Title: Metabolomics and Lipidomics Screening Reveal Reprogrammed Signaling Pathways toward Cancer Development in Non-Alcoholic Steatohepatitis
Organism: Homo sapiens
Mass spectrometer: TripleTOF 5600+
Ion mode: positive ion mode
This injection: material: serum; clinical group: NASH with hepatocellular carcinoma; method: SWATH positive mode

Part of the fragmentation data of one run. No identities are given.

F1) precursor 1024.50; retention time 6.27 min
243.0591:38; 281.0069:82; 581.0070:28; 717.1448:100; 733.1227:21; 829.8034:20; 917.2083:24; 950.9809:18; 980.2549:24; 1000.6682:49; 1001.0057:25; 1001.1819:25; 1002.4693:25; 1003.2405:18; 1003.4666:18; 1005.4673:25; 1008.9677:19; 1009.9119:25; 1015.0371:43; 1018.1800:25; 1019.1705:65; 1021.2491:25

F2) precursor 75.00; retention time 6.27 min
53.0004:13; 56.0468:3; 58.0658:5; 59.0490:100; 60.0487:8; 60.0795:4; 61.0335:15; 69.0438:11; 70.0639:5

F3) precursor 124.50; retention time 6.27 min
51.0213:11; 55.0526:14; 58.0646:98; 59.0483:33; 59.0691:20; 61.0278:11; 65.0378:45; 70.0647:21; 73.0621:11; 77.0370:16; 78.0321:11; 79.0508:12; 81.0685:17; 89.0372:16; 91.0526:71; 109.0093:12; 115.0540:31; 117.0587:74; 118.0652:75; 118.0834:100; 120.0780:14; 121.0305:11

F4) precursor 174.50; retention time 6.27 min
86.0968:5; 91.0534:16; 115.0530:36; 116.0575:9; 117.0580:24; 118.0648:100; 119.0674:17; 120.0811:6; 124.0508:24; 126.0928:5; 128.0508:5; 130.0652:6; 132.0807:6; 142.0650:17; 143.0726:57; 144.0804:41; 145.0832:5; 146.0610:94; 147.0644:15; 149.0250:4; 159.0919:6; 170.0610:17

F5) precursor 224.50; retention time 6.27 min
91.0527:11; 115.0536:30; 116.0561:11; 117.0584:30; 118.0637:85; 119.0671:13; 130.0641:22; 131.0683:6; 132.0791:33; 133.0827:6; 142.0648:23; 143.0716:42; 144.0788:51; 145.0824:8; 146.0580:100; 147.0603:45; 159.0903:24; 160.0840:7; 170.0586:21; 188.0690:64; 189.0721:20; 205.0963:10

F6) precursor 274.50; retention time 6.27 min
89.0596:15; 103.0378:6; 121.0285:5; 133.0862:24; 146.0635:6; 149.0233:100; 150.0266:13; 177.1094:5; 205.0870:7; 207.1241:8; 221.1047:5; 235.1189:6; 239.1503:46; 240.1547:7; 243.0466:4; 253.1288:31; 254.1409:5; 261.1313:41; 262.1347:8; 263.1422:6; 265.0357:22; 267.0441:5

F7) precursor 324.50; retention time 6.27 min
87.0434:17; 130.0679:22; 131.0682:20; 188.0714:20; 197.9255:17; 205.0982:32; 229.0878:16; 243.0471:20; 249.0616:48; 263.1507:23; 265.0329:100; 266.0343:20; 281.0040:40; 296.1296:21; 302.1491:20; 305.0624:61; 305.1460:18; 310.0876:16; 313.1862:25; 317.1161:27; 319.1215:19; 321.1347:33

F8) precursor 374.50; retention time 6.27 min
73.0460:20; 146.0574:23; 149.0224:57; 188.0699:66; 199.9226:19; 205.0954:25; 224.1241:18; 227.0878:17; 249.0608:36; 265.0367:40; 266.9965:92; 268.9985:17; 281.0110:40; 349.1357:28; 351.1413:22; 355.0691:100; 356.0729:27; 356.2409:17; 357.0738:27; 361.1889:40; 371.0971:48; 372.1024:21

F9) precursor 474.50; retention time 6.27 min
147.0632:18; 188.0703:36; 205.0955:23; 249.0586:100; 250.0607:13; 265.0324:99; 267.0365:17; 281.0045:38; 341.0152:66; 342.0161:21; 343.0129:13; 369.1151:13; 429.0853:36; 430.0891:16; 431.0941:12; 445.1151:77; 446.1188:29; 447.1263:21; 451.1899:17; 453.1683:32; 455.1687:14; 465.1654:15

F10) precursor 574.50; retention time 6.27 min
129.1004:17; 188.0706:15; 205.0991:27; 221.0825:15; 241.1261:20; 249.0615:24; 265.0358:77; 267.0273:14; 281.0112:86; 282.0157:16; 283.0156:25; 441.2286:26; 551.5212:16; 555.2723:19; 558.2476:16; 558.2877:29; 559.1389:35; 559.2520:23; 561.2858:15; 565.0408:41; 569.2860:100; 570.2996:42

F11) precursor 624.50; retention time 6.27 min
221.0840:20; 265.0363:34; 267.0012:10; 281.0117:18; 281.0454:18; 295.1016:10; 355.0707:75; 356.0618:15; 357.0725:14; 447.1480:18; 607.2610:10; 608.2519:15; 609.0230:10; 610.1837:100; 611.1833:60; 612.1891:49; 613.1770:27; 613.2610:14; 614.1939:16; 615.2449:13; 617.4057:11; 619.2063:16

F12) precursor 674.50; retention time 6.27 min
243.0509:31; 249.0587:100; 265.0324:96; 281.0044:25; 283.0058:24; 341.0112:35; 355.0688:43; 429.0882:69; 430.0843:36; 431.0883:24; 447.1336:21; 453.1513:19; 454.1589:24; 469.1205:48; 475.1246:85; 476.1392:19; 485.0914:32; 491.1052:69; 492.1188:19; 551.0480:28; 659.4327:22; 661.3953:25

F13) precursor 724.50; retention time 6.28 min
243.0529:45; 249.0605:31; 265.0376:68; 281.0104:86; 282.0117:17; 475.1351:20; 491.1053:39; 507.0768:51; 508.0897:21; 533.0822:17; 565.0349:36; 567.0307:29; 645.1790:19; 701.2063:81; 701.4343:16; 702.2119:49; 707.3262:16; 711.1602:26; 712.1721:16; 717.1837:100; 718.1988:38; 719.1764:39

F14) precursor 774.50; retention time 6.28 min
243.0518:80; 265.0373:70; 281.0078:97; 281.0459:33; 475.1222:45; 491.1095:42; 507.0716:37; 549.0468:45; 565.0354:37; 696.1929:43; 701.1865:59; 717.1819:66; 732.8214:40; 754.8847:41; 757.2323:36; 758.2066:41; 758.2425:46; 758.9042:55; 759.2247:75; 760.2175:68; 761.2028:100; 770.8589:39

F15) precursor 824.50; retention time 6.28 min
243.0535:41; 265.0345:29; 281.0073:100; 282.0205:23; 283.0057:17; 414.9004:17; 491.1114:15; 549.0510:15; 565.0398:41; 566.0482:19; 581.0337:17; 733.1579:20; 734.1946:15; 791.8782:26; 805.3347:23; 807.0600:31; 808.0825:32; 809.1367:18; 813.8647:21; 813.8999:15; 814.8671:24; 820.7756:18

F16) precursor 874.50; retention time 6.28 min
243.0500:36; 265.0267:39; 281.0045:100; 491.0930:14; 583.0036:31; 611.0105:16; 659.2119:29; 717.1849:33; 718.1914:39; 735.1400:18; 736.1589:18; 738.9049:18; 756.9097:18; 851.0417:19; 852.0514:14; 854.3491:19; 865.8671:14; 867.0245:19; 869.2548:19; 869.5569:19; 870.3638:39; 871.1860:14

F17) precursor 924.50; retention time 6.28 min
243.0498:49; 265.0381:45; 281.0056:98; 565.0369:52; 695.1797:37; 697.1061:40; 701.1821:45; 713.1395:71; 717.1931:35; 733.1486:33; 883.0012:42; 901.0491:62; 906.2686:100; 907.0079:40; 908.7709:69; 909.0292:79; 910.0259:31; 911.0812:45; 918.9627:28; 919.0121:60; 922.0005:34; 922.9883:78

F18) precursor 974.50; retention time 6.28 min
717.1658:57; 950.9155:39; 953.2975:49; 953.9937:41; 954.8389:58; 956.1676:51; 956.2315:48; 956.8805:100; 957.4722:58; 958.7164:53; 958.9903:46; 959.9689:39; 960.9688:61; 961.8689:37; 962.9847:37; 964.1189:44; 964.9986:37; 965.9937:75; 966.9474:37; 968.7224:37; 968.8718:58; 969.9843:44

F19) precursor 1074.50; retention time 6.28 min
243.0563:93; 265.0271:35; 281.0089:100; 565.0295:32; 581.0042:39; 701.1912:43; 717.1672:43; 718.1878:43; 775.1313:52; 785.1028:30; 849.0800:55; 853.0905:23; 923.0042:24; 998.9713:25; 1022.4745:34; 1052.1931:35; 1053.0682:26; 1059.1785:52; 1063.3495:26; 1063.6305:35; 1063.8239:35; 1074.4865:27

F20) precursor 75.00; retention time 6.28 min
51.0226:4; 53.0029:15; 55.0536:6; 56.0503:3; 57.0307:3; 59.0491:100; 60.0478:10; 61.0350:19; 65.0374:3; 69.0441:24; 72.0427:7; 72.0838:3; 73.0664:6

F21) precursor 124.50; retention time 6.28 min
55.0533:10; 58.0634:37; 59.0475:23; 59.0714:14; 65.0380:18; 70.0634:12; 72.0799:12; 73.0641:11; 77.0368:12; 89.0367:13; 91.0524:32; 93.0595:6; 103.0510:9; 107.0720:10; 109.0105:9; 115.0491:18; 116.0692:8; 117.0570:38; 118.0826:100; 120.0797:9; 121.0264:8; 122.0954:6

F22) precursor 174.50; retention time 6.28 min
91.0544:17; 115.0548:40; 116.0582:9; 117.0606:29; 118.0649:93; 119.0687:16; 120.0791:5; 124.0503:30; 126.0922:6; 127.0549:7; 128.0515:5; 130.0655:7; 132.0800:7; 142.0658:19; 143.0733:49; 144.0799:44; 145.0847:6; 146.0595:100; 147.0635:13; 159.0900:6; 162.1131:4; 170.0603:21

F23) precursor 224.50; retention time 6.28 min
91.0526:10; 115.0529:27; 116.0562:8; 117.0579:29; 118.0631:79; 119.0671:13; 128.0501:5; 130.0640:22; 132.0789:34; 133.0824:5; 142.0639:26; 143.0709:37; 144.0783:48; 145.0830:8; 146.0577:100; 147.0609:19; 159.0893:21; 160.0830:6; 170.0589:23; 188.0682:58; 189.0720:32; 205.0954:10

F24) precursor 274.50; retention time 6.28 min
89.0590:11; 103.0388:6; 121.0261:5; 130.0608:4; 133.0856:14; 149.0231:100; 150.0265:9; 177.1115:5; 205.0895:6; 207.1242:6; 221.1055:5; 235.1191:4; 239.1493:29; 240.1553:5; 253.1265:16; 261.1311:32; 262.1372:4; 265.0357:17

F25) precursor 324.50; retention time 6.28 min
87.0402:20; 98.9829:22; 127.0714:24; 141.0097:21; 146.0577:20; 175.0912:27; 188.0704:35; 197.9238:36; 227.0800:24; 243.0426:27; 249.0598:51; 265.0358:100; 267.0190:22; 281.0117:32; 301.1380:21; 303.1294:21; 304.1693:20; 305.0627:82; 306.1242:29; 317.1131:33; 319.1147:20; 321.1542:27

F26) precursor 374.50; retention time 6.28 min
73.0462:16; 149.0202:43; 188.0713:63; 189.0749:16; 199.9258:19; 205.0965:33; 249.0626:19; 265.0312:30; 266.9978:60; 267.9974:23; 281.0070:26; 341.0897:27; 349.1404:18; 351.1435:22; 355.0667:100; 356.0710:33; 357.0693:26; 361.1823:45; 362.1776:19; 365.1135:27; 367.1443:26; 371.1024:67

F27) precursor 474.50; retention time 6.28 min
73.0462:11; 147.0671:20; 188.0720:22; 205.0996:19; 207.0326:16; 221.0833:16; 249.0631:100; 250.0682:10; 265.0353:73; 266.0403:12; 267.0396:10; 281.0097:25; 295.1024:10; 341.0191:70; 342.0178:18; 343.0191:22; 369.1273:13; 429.0931:28; 445.1268:31; 446.1212:27; 453.1533:13; 467.1793:20

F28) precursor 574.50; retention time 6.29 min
188.0713:11; 205.0964:14; 265.0312:48; 281.0080:67; 283.0058:17; 354.9718:11; 355.0617:17; 422.2019:12; 440.2158:32; 485.0990:13; 507.0883:12; 551.1988:17; 554.4404:12; 558.2640:35; 559.2640:19; 561.2681:33; 563.1634:11; 565.0237:34; 567.2157:11; 569.2850:100; 570.2960:43; 571.2949:21

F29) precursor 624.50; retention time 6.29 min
221.0834:18; 249.0592:11; 265.0313:29; 267.0022:9; 281.0110:21; 281.0464:8; 326.9610:9; 355.0669:39; 356.0644:26; 357.0674:16; 400.9850:10; 607.2382:16; 608.2542:9; 609.0059:7; 610.1864:100; 611.1815:66; 612.1826:39; 613.1834:22; 614.1753:9; 615.4256:11; 618.3248:11; 622.9778:7

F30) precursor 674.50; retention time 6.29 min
205.0931:24; 243.0507:31; 249.0574:100; 250.0616:24; 265.0323:96; 267.0228:21; 281.0070:93; 341.0212:38; 342.0122:20; 355.0702:29; 429.0815:32; 430.0844:21; 447.1400:26; 469.1163:50; 474.1350:27; 475.1362:64; 476.1214:35; 491.1042:44; 492.0694:44; 549.0565:25; 655.2764:20; 655.3524:45

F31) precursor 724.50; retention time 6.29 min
243.0533:13; 249.0614:26; 265.0378:61; 281.0103:50; 467.3576:12; 491.1053:17; 507.0790:27; 549.0731:22; 567.0350:15; 701.2074:51; 702.2083:32; 704.3585:20; 708.2655:13; 711.1670:37; 712.2852:13; 716.2595:20; 717.1797:100; 718.1840:19; 718.2275:20; 719.1964:18; 720.2026:35; 722.3764:18

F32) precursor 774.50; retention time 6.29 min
243.0577:41; 265.0367:64; 281.0130:100; 282.0103:27; 283.0140:39; 507.0914:27; 549.0698:47; 551.5080:28; 565.0536:27; 567.0501:42; 581.0367:26; 701.2111:32; 717.1877:42; 755.8922:44; 756.3504:28; 756.8898:32; 758.2271:58; 758.8926:30; 759.2375:32; 759.3734:26; 766.4459:49; 771.4046:30

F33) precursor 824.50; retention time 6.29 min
227.0835:15; 249.0604:19; 265.0325:26; 281.0061:100; 412.9308:14; 432.1645:14; 549.0632:24; 565.0306:48; 567.0196:22; 581.0027:33; 583.0076:20; 701.2025:22; 712.1671:20; 718.1880:41; 733.1656:37; 735.1285:14; 751.1119:28; 775.1420:21; 791.8759:48; 801.6102:19; 803.1022:14; 822.7593:15

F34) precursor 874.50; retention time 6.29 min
243.0480:49; 265.0346:18; 281.0117:100; 491.1061:30; 551.4848:20; 565.0323:33; 567.0275:43; 577.5212:46; 579.5286:24; 581.0117:36; 591.5306:24; 625.0041:31; 651.2374:18; 717.1764:69; 733.1366:57; 802.0455:24; 851.0883:24; 852.8246:77; 855.1583:20; 857.7413:24; 865.0320:35; 865.1284:25

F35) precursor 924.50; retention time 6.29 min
243.0546:55; 244.0547:22; 265.0279:23; 281.0071:100; 567.0272:23; 701.2025:60; 717.1772:59; 718.1878:26; 733.1380:42; 774.8365:31; 812.0718:28; 901.3073:30; 902.2916:21; 902.4639:38; 904.7876:30; 905.7437:34; 907.0285:25; 912.9534:30; 915.9919:26; 917.0581:47; 917.7559:38; 921.9855:39

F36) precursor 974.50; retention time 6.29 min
243.0549:43; 265.0338:51; 281.0109:100; 282.0182:22; 283.0048:18; 491.1145:36; 551.0836:23; 565.0316:28; 701.2069:26; 717.2050:46; 718.2030:21; 733.1732:18; 734.1479:28; 749.1823:25; 791.8577:28; 953.1973:16; 957.1270:20; 958.9628:28; 964.9767:20; 966.4271:24; 968.3532:16; 969.3378:20

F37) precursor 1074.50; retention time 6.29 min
243.0535:58; 244.0524:27; 281.0067:100; 549.0433:23; 565.0464:53; 718.2098:30; 720.1993:26; 771.1262:27; 937.0268:23; 940.9951:38; 1024.9686:32; 1053.5403:32; 1054.9093:32; 1056.1752:24; 1056.8314:32; 1057.6193:24; 1065.9852:24; 1067.9596:24; 1069.1229:24; 1070.8328:53; 1071.0817:24; 1071.1571:37

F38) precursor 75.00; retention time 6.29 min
53.0011:11; 53.0373:4; 54.0107:6; 55.0530:7; 56.0495:5; 58.0263:6; 59.0493:100; 60.0455:7; 60.0798:4; 61.0266:10; 61.0384:6; 65.0352:11; 69.0444:13; 70.0652:4

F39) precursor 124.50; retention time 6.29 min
55.0528:6; 58.0638:44; 59.0479:23; 59.0714:11; 61.0320:8; 65.0377:12; 70.0639:7; 72.0792:12; 73.0638:15; 77.0386:9; 91.0528:19; 93.0550:6; 100.0749:10; 103.0543:8; 104.1053:6; 114.0612:6; 115.0499:20; 117.0562:33; 118.0843:100; 119.0881:7; 121.0267:12; 122.0931:7

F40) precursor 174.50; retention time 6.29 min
91.0527:18; 115.0529:39; 116.0571:9; 117.0582:23; 118.0638:100; 119.0664:14; 120.0780:5; 124.0490:25; 126.0895:4; 127.0521:6; 128.0469:5; 130.0628:6; 132.0779:5; 142.0643:13; 143.0708:52; 144.0785:36; 145.0818:4; 146.0583:89; 147.0612:17; 149.0210:4; 159.0880:5; 170.0580:16

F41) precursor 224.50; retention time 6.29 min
91.0539:9; 115.0536:27; 116.0562:8; 117.0579:29; 118.0646:71; 119.0677:13; 128.0524:5; 130.0646:24; 132.0802:32; 133.0837:6; 142.0649:23; 143.0718:36; 144.0794:45; 145.0835:7; 146.0591:100; 147.0619:19; 159.0910:25; 160.0858:8; 170.0598:20; 188.0690:59; 189.0721:31; 205.0958:12

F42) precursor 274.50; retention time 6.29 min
89.0590:9; 103.0390:5; 121.0265:5; 131.0714:4; 133.0859:14; 146.0584:4; 149.0225:100; 150.0259:10; 177.1121:5; 205.0847:10; 207.1234:4; 221.1038:4; 235.1160:4; 239.1467:31; 240.1525:7; 243.0441:4; 253.1252:17; 258.1051:3; 261.1292:30; 262.1351:4; 265.0338:19; 267.1090:4

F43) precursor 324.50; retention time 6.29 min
130.0681:21; 132.0865:19; 175.0960:19; 188.0680:19; 205.0959:18; 243.0442:28; 249.0601:72; 250.0645:16; 265.0341:100; 281.0077:38; 301.0108:14; 301.1342:16; 303.1396:28; 304.1613:25; 305.0643:42; 313.0652:17; 313.1854:18; 316.2193:19; 317.1123:30; 319.1216:21; 321.1072:19; 321.1472:35

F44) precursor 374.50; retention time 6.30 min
73.0470:20; 129.0530:20; 130.0656:17; 146.0592:30; 149.0224:63; 188.0701:74; 189.0660:20; 205.0928:31; 249.0586:20; 263.1436:18; 265.0301:44; 266.9984:100; 267.9963:22; 281.0148:31; 349.1405:26; 351.1429:21; 355.0680:92; 356.0645:31; 357.0632:28; 361.1827:40; 371.0995:41; 372.1039:31

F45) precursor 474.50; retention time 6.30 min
147.0653:14; 188.0720:29; 205.1007:22; 249.0633:100; 265.0366:91; 281.0090:28; 283.0073:14; 341.0222:53; 342.0226:18; 343.0188:15; 344.0105:14; 369.1190:18; 429.0902:30; 430.0877:17; 432.0909:13; 445.1225:65; 446.1231:26; 447.1166:20; 451.1998:18; 453.1668:28; 465.1934:32; 467.2032:13

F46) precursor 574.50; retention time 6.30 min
188.0680:19; 205.0981:16; 265.0361:66; 281.0069:98; 282.0098:19; 283.0034:22; 355.0712:22; 440.2111:38; 491.1021:23; 507.0734:16; 553.2145:36; 555.2002:17; 558.2623:22; 559.2557:31; 559.4529:31; 561.2656:16; 565.0353:40; 566.0374:17; 567.0447:17; 569.2921:100; 570.3010:43; 571.2911:16

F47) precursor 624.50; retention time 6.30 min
221.0867:20; 265.0376:26; 267.0014:11; 281.0154:25; 281.0495:12; 355.0719:60; 356.0730:34; 357.0710:19; 400.9919:11; 415.0443:10; 447.1406:18; 565.0560:11; 609.2339:16; 609.3221:13; 610.1797:100; 611.1805:62; 612.1820:40; 612.3625:11; 613.1940:23; 614.1796:20; 617.3972:12; 618.4019:16

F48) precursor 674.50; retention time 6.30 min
249.0634:81; 265.0331:100; 281.0108:72; 283.0031:26; 341.0188:47; 355.0727:69; 429.0916:56; 430.0905:38; 447.1418:36; 469.1161:48; 475.1317:72; 486.0948:44; 491.1154:93; 492.1164:28; 655.3589:47; 658.4233:35; 659.2687:40; 659.4258:40; 667.3954:33; 670.3277:44; 672.3553:48; 672.5140:22

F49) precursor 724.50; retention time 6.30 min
243.0541:18; 249.0624:21; 265.0369:48; 266.0392:15; 281.0099:93; 283.0149:21; 422.9172:15; 475.1262:45; 476.1317:19; 488.8262:19; 491.1063:15; 507.0858:53; 533.0888:23; 581.0247:33; 701.1934:58; 702.2193:44; 703.4255:16; 711.1669:20; 712.1761:17; 717.1726:100; 718.2057:17; 719.1792:18

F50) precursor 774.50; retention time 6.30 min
243.0483:34; 265.0356:64; 281.0090:100; 412.9088:25; 507.0887:33; 549.0659:33; 565.0400:54; 567.0334:24; 581.0075:27; 701.2095:41; 717.1868:38; 718.1812:31; 733.1580:30; 751.0972:24; 752.8180:27; 758.2236:71; 759.1631:26; 759.2196:62; 759.3778:40; 760.2240:37; 760.3509:24; 766.6432:37

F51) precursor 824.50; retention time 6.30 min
243.0534:51; 265.0344:35; 281.0063:100; 551.5038:54; 565.0381:59; 567.0245:39; 575.5096:23; 577.5076:25; 581.0087:31; 582.0220:28; 701.2058:41; 717.1768:49; 733.1482:46; 791.8398:28; 793.1481:24; 805.4086:30; 807.0695:61; 809.0755:33; 813.8704:26; 816.8599:27; 821.2976:25; 822.7494:41

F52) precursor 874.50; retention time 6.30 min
243.0529:49; 265.0386:36; 281.0070:100; 447.1353:21; 491.1011:36; 565.0350:24; 579.5392:46; 581.0131:44; 604.5001:20; 679.2315:21; 733.1300:43; 734.1525:41; 753.1458:22; 756.8709:22; 785.1134:25; 850.7913:35; 853.0667:29; 858.4156:23; 859.0861:44; 867.7589:24; 870.3841:24; 872.7331:24

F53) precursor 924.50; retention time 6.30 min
243.0561:86; 281.0109:73; 565.0474:48; 701.2025:39; 702.2230:29; 711.1454:29; 733.1617:25; 785.1078:72; 901.2471:27; 905.8584:28; 906.8115:100; 907.2871:33; 907.7845:58; 909.0533:33; 909.9647:33; 910.8171:36; 911.0599:28; 911.2389:42; 912.8127:30; 912.9791:28; 918.9584:33; 922.2449:33

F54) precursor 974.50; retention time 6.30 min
243.0540:82; 265.0441:39; 281.0054:96; 447.1413:46; 565.0630:76; 567.0471:31; 581.0043:40; 701.2025:46; 717.1772:100; 718.2014:47; 735.1668:35; 759.1657:42; 791.1239:34; 791.8730:52; 883.0000:29; 951.5210:40; 953.1919:64; 955.2841:51; 957.4998:31; 966.9987:41; 969.1708:48; 971.1942:27

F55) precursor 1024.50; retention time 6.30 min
243.0532:36; 265.0320:59; 281.0125:75; 717.1845:42; 718.1808:35; 907.9976:33; 1000.7371:47; 1001.9775:41; 1002.9142:35; 1007.3221:53; 1007.9269:38; 1009.5285:35; 1012.1776:29; 1013.1740:59; 1014.9361:100; 1017.1709:45; 1017.9327:36; 1018.0358:41; 1018.8602:83; 1021.0570:29; 1021.8047:36; 1022.9532:53

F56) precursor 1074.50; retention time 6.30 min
243.0607:40; 281.0090:100; 565.0048:40; 623.0074:28; 624.9688:28; 701.1971:30; 717.2009:30; 733.1541:61; 867.0518:33; 940.9957:69; 1051.1947:82; 1054.8669:41; 1055.2233:27; 1057.8030:27; 1061.1541:55; 1062.8752:37; 1064.8125:37; 1066.8754:37; 1068.9797:37; 1069.1090:37; 1070.1991:46; 1072.8618:37

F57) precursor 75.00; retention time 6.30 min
53.0014:16; 55.0521:8; 56.0485:6; 59.0488:100; 60.0448:17; 60.0789:10; 61.0365:15; 65.0382:4; 69.0432:21; 70.0621:20; 71.0488:5; 73.0591:4

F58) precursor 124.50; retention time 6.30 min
58.0637:55; 59.0484:59; 59.0711:28; 65.0372:22; 67.0520:11; 72.0790:11; 73.0622:34; 77.0385:21; 80.0474:11; 91.0525:55; 93.0569:11; 103.0525:9; 105.0659:9; 106.0639:10; 108.0772:9; 114.0660:12; 115.0534:28; 117.0556:61; 118.0636:47; 118.0824:100; 120.0757:11; 121.0292:11

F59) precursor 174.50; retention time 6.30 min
91.0544:16; 115.0546:40; 116.0589:11; 117.0604:24; 118.0648:100; 119.0676:13; 120.0791:5; 124.0504:27; 127.0545:4; 128.0539:5; 130.0653:6; 132.0812:5; 141.0601:4; 142.0656:20; 143.0729:46; 144.0796:38; 145.0830:5; 146.0599:90; 147.0627:17; 149.0224:5; 159.0894:4; 170.0597:18

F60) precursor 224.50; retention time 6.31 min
91.0545:9; 115.0549:27; 116.0584:8; 117.0599:27; 118.0655:80; 119.0691:12; 127.0563:5; 130.0659:20; 132.0812:30; 133.0847:6; 142.0662:21; 143.0738:37; 144.0813:49; 145.0840:8; 146.0603:100; 147.0637:20; 159.0929:26; 160.0848:8; 170.0608:21; 188.0710:60; 189.0749:35; 205.0991:12

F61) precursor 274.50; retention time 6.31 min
89.0590:9; 103.0393:6; 121.0282:5; 131.0702:3; 133.0849:13; 146.0585:5; 149.0225:100; 150.0254:8; 205.0865:8; 207.1222:6; 221.1025:4; 239.1501:30; 240.1520:6; 253.1260:16; 261.1313:34; 262.1342:5; 265.0346:17

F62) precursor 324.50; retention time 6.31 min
87.0431:17; 131.0667:16; 133.0876:20; 159.0908:22; 205.0949:19; 249.0636:34; 251.0957:17; 265.0340:100; 266.0342:22; 281.0099:19; 283.0078:23; 287.1231:19; 301.1384:17; 302.1044:19; 304.1790:18; 305.0609:47; 309.1267:17; 313.1779:16; 317.1128:19; 319.1193:21; 320.1351:17; 321.1552:25

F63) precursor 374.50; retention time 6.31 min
73.0460:27; 146.0594:27; 149.0235:72; 188.0718:50; 205.0969:39; 249.0617:23; 265.0332:58; 267.0008:82; 267.9991:23; 281.0109:32; 281.0505:20; 349.1358:24; 351.1513:30; 355.0697:100; 356.0687:37; 357.0647:23; 361.1884:37; 362.1816:23; 365.1292:25; 367.1560:20; 371.1012:53; 372.1026:31
